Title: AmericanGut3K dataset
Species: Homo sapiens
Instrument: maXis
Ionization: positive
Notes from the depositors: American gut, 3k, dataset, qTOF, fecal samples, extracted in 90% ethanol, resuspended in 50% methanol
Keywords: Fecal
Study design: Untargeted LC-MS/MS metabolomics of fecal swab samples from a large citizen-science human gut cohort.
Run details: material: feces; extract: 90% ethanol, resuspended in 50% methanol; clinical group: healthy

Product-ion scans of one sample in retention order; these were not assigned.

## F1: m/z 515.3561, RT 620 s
strong (>30%): 515.3578
medium (5-30%): 205.1106 323.1150 339.1947 350.2025 470.3220 513.2756
weak (<5%): 157.1180 256.2677 258.2670 423.2720 427.2686 446.9748 447.2401 449.2578 512.4750 513.3719 513.4927

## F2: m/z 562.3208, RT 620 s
strong (>30%): 559.3773 559.5143 560.3825 560.5211 562.3222
medium (5-30%): 170.9715 281.2921 282.2800 311.3035 326.8754 437.2000 457.2584 496.9570 515.3211 524.9950 533.3321 559.8649 560.3194

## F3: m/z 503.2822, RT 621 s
strong (>30%): 503.2792
medium (5-30%): 238.9056 309.2344 311.1784 311.2918 356.8915 411.2537 436.9796 438.1887 457.2728 458.2735 487.2947 501.2944 501.3844
weak (<5%): 357.1802 473.3602 500.3464 501.3261

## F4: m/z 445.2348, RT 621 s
strong (>30%): 168.0637 399.2393 443.2686 443.2949 443.3388
medium (5-30%): 245.0912 245.1741 341.1886 353.1931 375.1835 404.9752

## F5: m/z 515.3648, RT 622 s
strong (>30%): 85.0988 171.1377 219.0489 256.2731 278.0727 323.2362 327.1923 411.2766 454.9660 473.2742 512.3771 513.3701 513.4875

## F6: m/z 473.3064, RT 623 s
strong (>30%): 471.3320 473.3014
medium (5-30%): 142.0145 236.0560 379.9932 471.2858 471.4756
weak (<5%): 306.8210 307.1166 407.3463 471.4202

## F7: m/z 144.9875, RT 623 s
strong (>30%): 121.9663
medium (5-30%): 131.9592
weak (<5%): 103.9579 121.9338 122.9643 131.9385

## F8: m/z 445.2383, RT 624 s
strong (>30%): 445.2419
medium (5-30%): 216.9234 353.2381 355.0434 399.2347 443.3247
weak (<5%): 173.1197 184.8650 341.2036 378.1789 400.2409 402.8651 443.0450 443.2493

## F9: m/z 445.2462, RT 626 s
strong (>30%): 445.2412
medium (5-30%): 304.9821 399.2336 400.2383 443.2975
weak (<5%): 110.0311 216.9157 283.1551 292.2266 342.2009 375.1283 378.2766 379.2032 382.9929 399.1399 402.2520 443.1883

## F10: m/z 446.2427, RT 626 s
strong (>30%): 297.9817 333.1194 348.1837 377.2455 383.2187 392.3509 400.2352 444.3067 446.2431
medium (5-30%): 131.0671 201.0077 226.1137 402.3947 443.3091

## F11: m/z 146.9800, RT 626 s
strong (>30%): 123.9648 133.9587
medium (5-30%): 122.9612 146.9787

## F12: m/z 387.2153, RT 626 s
strong (>30%): 341.1934 385.2550
medium (5-30%): 162.9934 218.9210 264.1448 285.1587 385.2168

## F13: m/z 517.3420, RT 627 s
strong (>30%): 515.3560
medium (5-30%): 517.3390
weak (<5%): 148.9352 169.1068 317.3272 335.0886 343.2211 377.2487 379.4615 446.8763 457.3348 469.3011 470.3218 472.3265 479.3261 514.5252

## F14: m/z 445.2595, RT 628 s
strong (>30%): 193.1031 399.2340 400.2415 443.2990 443.3480
medium (5-30%): 90.9744 121.0665 209.1537 220.0980 402.7580 407.1801 422.9812 442.4513 443.2057

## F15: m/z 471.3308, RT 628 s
strong (>30%): 471.3309
medium (5-30%): 101.0683 469.0406
weak (<5%): 192.1087 289.1368 469.2368 469.3864

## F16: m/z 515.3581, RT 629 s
strong (>30%): 515.3539
medium (5-30%): 217.0751 512.3791 512.5072 513.3545 513.4378
weak (<5%): 171.0653 283.1123 283.2706 383.2008 442.8539 445.8583 447.2697 449.1982 512.5409 513.4068

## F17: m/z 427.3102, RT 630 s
strong (>30%): 90.9754 196.9623 331.1366 333.0866 409.3532 425.2879

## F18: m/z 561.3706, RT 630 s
strong (>30%): 559.5176
medium (5-30%): 559.3809
weak (<5%): 516.3221

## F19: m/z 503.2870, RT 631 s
strong (>30%): 503.2820
medium (5-30%): 133.0819 184.8872 209.0617 239.0858 298.1430 310.9644 320.3253 337.0128 354.2329 402.3694 404.8256 410.9507 437.1906 457.2852 501.3609
weak (<5%): 343.1793 411.2655
